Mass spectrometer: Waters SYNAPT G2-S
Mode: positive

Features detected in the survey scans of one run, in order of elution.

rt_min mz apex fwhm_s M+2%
6.00 423.162 2.1e3 24 -
6.00 265.106 1.8e3 20 -
6.00 365.087 1.8e3 20 -
6.00 239.126 1.3e3 25 -
6.00 279.120 1.2e3 17 -
6.00 180.102 1.2e3 45 -
6.00 261.111 8.0e2 33 -
6.08 407.164 3.5e3 34 -
6.08 411.200 3.4e3 87 -
6.08 454.211 2.9e3 65 -
6.08 499.215 2.8e3 36 -
6.08 137.097 2.6e3 54 -
6.08 211.133 1.2e3 37 -
6.14 161.097 2.5e3 37 -
6.22 471.221 3.3e3 41 -
6.22 111.118 3.1e3 20 -
6.22 129.069 2.5e3 63 -
6.22 317.146 2.4e3 29 -
6.22 311.183 2.4e3 54 -
6.22 527.147 2.0e3 24 -
6.22 355.174 1.2e3 36 -
6.22 330.171 8.4e2 29 -
6.28 479.186 3.2e3 66 -
6.28 233.154 3.0e3 54 -
6.28 219.138 2.7e3 78 -
6.28 383.204 2.5e3 38 -
6.28 135.081 2.2e3 66 -
6.28 303.158 2.0e3 63 -
6.28 236.170 1.1e3 49 -
6.37 325.198 3.3e3 38 -
6.37 491.267 3.3e3 17 -
6.37 553.260 2.4e3 45 -
6.37 527.244 2.3e3 38 -
6.37 399.272 1.9e3 37 -
6.37 251.163 1.9e3 53 -
6.37 165.071 1.6e3 37 -
6.37 271.170 1.3e3 21 -
6.37 507.220 1.1e3 58 -
6.43 171.117 3.2e3 42 -
6.43 213.164 3.1e3 58 -
6.43 456.192 3.1e3 46 -
6.43 372.274 3.0e3 25 -
6.43 512.254 3.0e3 33 -
6.43 203.143 2.9e3 75 -
6.43 249.185 2.7e3 70 -
6.43 197.133 2.6e3 17 -
6.43 259.132 2.4e3 45 -
6.43 283.153 2.3e3 16 -
6.43 128.063 2.3e3 87 -
6.43 157.102 2.1e3 74 -
6.43 143.086 2.0e3 49 -
6.43 211.148 1.8e3 61 -
6.43 189.127 1.8e3 75 -
6.43 265.142 1.6e3 63 -
6.43 141.070 1.6e3 92 -
6.43 155.086 1.5e3 54 -
6.43 245.116 1.0e3 58 -
6.49 107.086 3.4e3 78 -
6.49 325.162 3.1e3 29 -
6.49 509.235 3.0e3 45 -
6.49 118.066 2.9e3 66 -
6.49 407.204 2.7e3 58 -
6.49 327.177 2.6e3 29 -
6.49 483.255 2.4e3 78 -
6.49 499.249 2.1e3 46 -
6.49 185.133 2.0e3 65 -
6.49 476.191 1.9e3 16 -
6.49 471.254 1.8e3 33 -
6.49 393.188 1.7e3 66 -
6.49 369.189 1.7e3 49 -
6.49 227.179 1.6e3 87 -
6.49 335.221 1.4e3 61 -
6.49 345.170 1.2e3 34 -
6.57 179.144 3.4e3 21 -
6.57 247.169 3.2e3 66 -
6.57 229.159 3.2e3 21 -
6.57 377.194 3.1e3 90 -
6.57 425.215 3.0e3 50 -
6.57 409.219 3.0e3 63 -
6.57 411.235 3.0e3 25 -
6.57 335.184 2.9e3 66 -
6.57 397.184 2.8e3 50 -
6.57 395.204 2.6e3 53 -
6.57 375.178 2.6e3 66 -
6.57 427.230 2.5e3 37 -
6.57 163.112 2.5e3 42 -
6.57 172.976 2.4e3 82 -
6.57 467.189 2.4e3 22 -
6.57 205.123 2.3e3 12 -
6.57 463.230 2.1e3 53 -
6.57 423.199 2.1e3 63 -
6.57 353.230 2.1e3 45 -
6.57 191.143 2.1e3 29 -
6.57 241.195 2.1e3 66 -
6.57 305.211 2.0e3 34 -
6.57 173.097 1.9e3 33 -
6.57 295.189 1.8e3 58 -
6.57 397.256 1.8e3 50 -
6.57 301.142 1.8e3 80 -
6.57 243.138 1.8e3 24 -
6.57 215.143 1.7e3 66 -
6.57 401.215 1.7e3 36 -
6.57 497.235 1.5e3 58 -
6.57 361.163 1.5e3 49 -
6.57 373.198 1.5e3 58 -
6.57 237.185 1.5e3 66 -
6.57 187.112 1.3e3 70 -
6.63 275.201 3.3e3 50 -
6.63 147.080 2.7e3 58 -
6.63 307.153 2.5e3 66 -
6.63 293.173 2.4e3 58 -
6.63 177.164 1.9e3 80 -
6.63 315.195 1.4e3 66 -
6.71 595.346 2.3e3 21 -
6.71 349.162 2.2e3 36 -
6.71 217.159 2.2e3 53 -
6.71 295.227 1.6e3 50 -
6.71 541.298 1.6e3 54 -
6.77 151.076 3.4e3 25 -
6.77 429.209 3.1e3 21 -
6.77 203.179 2.9e3 82 -
6.77 153.128 2.5e3 34 -
6.77 307.189 2.4e3 70 -
6.77 345.205 2.3e3 66 -
6.77 421.218 2.2e3 53 -
6.77 193.122 2.2e3 82 -
6.77 193.159 1.9e3 46 -
6.77 369.225 1.7e3 29 -
6.77 207.138 1.6e3 90 -
6.77 435.235 1.5e3 71 -
6.77 449.213 1.3e3 36 -
6.77 245.190 1.1e3 49 -
6.85 318.173 3.0e3 16 -
6.85 373.274 2.7e3 36 -
6.85 175.112 2.6e3 78 -
6.85 439.229 2.5e3 53 -
6.85 497.271 2.3e3 53 -
6.85 429.244 1.6e3 29 -
6.85 485.271 1.6e3 37 -
6.85 484.223 1.4e3 54 -
6.85 527.281 1.3e3 29 -
6.85 387.178 1.2e3 49 -
6.85 329.174 1.1e3 46 -
6.85 267.194 1.1e3 37 -
6.85 417.224 1.0e3 37 -
6.85 491.223 9.7e2 41 -
6.91 467.224 3.5e3 46 -
6.91 301.179 3.3e3 24 -
6.91 495.220 3.2e3 20 -
6.91 309.167 3.1e3 32 -
6.91 453.245 3.1e3 42 -
6.91 523.285 2.9e3 17 -
6.91 263.126 2.9e3 17 -
6.91 359.183 2.8e3 20 -
6.91 341.193 2.5e3 25 -
6.91 273.185 2.3e3 71 -
6.91 217.122 2.2e3 78 -
6.91 339.268 2.2e3 25 -
6.91 451.230 2.1e3 58 -
6.91 277.178 2.1e3 58 -
6.91 261.184 2.1e3 53 -
6.91 243.211 2.0e3 70 -
6.91 217.195 1.9e3 66 -
6.91 271.242 1.9e3 32 -
6.91 231.211 1.9e3 61 -
6.91 229.195 1.9e3 66 -
6.91 381.225 1.8e3 78 -
6.91 337.199 1.8e3 58 -
6.91 291.158 1.7e3 83 -
6.91 407.240 1.7e3 37 -
6.91 305.247 1.6e3 61 -
6.91 419.239 1.6e3 24 -
6.91 231.175 1.5e3 75 -
6.91 245.226 1.4e3 57 -
6.91 324.120 1.4e3 20 -
6.91 287.163 1.2e3 29 -
6.91 321.204 1.2e3 41 -
6.91 221.190 1.1e3 41 -
6.91 219.211 9.8e2 32 -
6.91 359.220 9.4e2 41 -
6.97 149.133 3.2e3 87 -
6.97 386.289 3.0e3 33 -
6.97 537.265 2.6e3 50 -
6.97 347.184 2.6e3 61 -
6.97 395.240 2.3e3 70 -
6.97 428.299 2.0e3 34 -
6.97 375.214 2.0e3 46 -
6.97 291.195 2.0e3 75 -
6.97 137.133 2.0e3 37 -
6.97 377.230 2.0e3 66 -
6.97 269.226 1.9e3 37 -
6.97 499.286 1.8e3 41 -
6.97 251.201 1.8e3 37 -
6.97 318.252 1.7e3 34 -
6.97 333.168 1.7e3 25 -
6.97 379.245 1.7e3 37 -
6.97 309.205 1.6e3 70 -
6.97 439.266 1.5e3 29 -
6.97 376.214 1.5e3 25 -
6.97 501.305 1.3e3 20 -
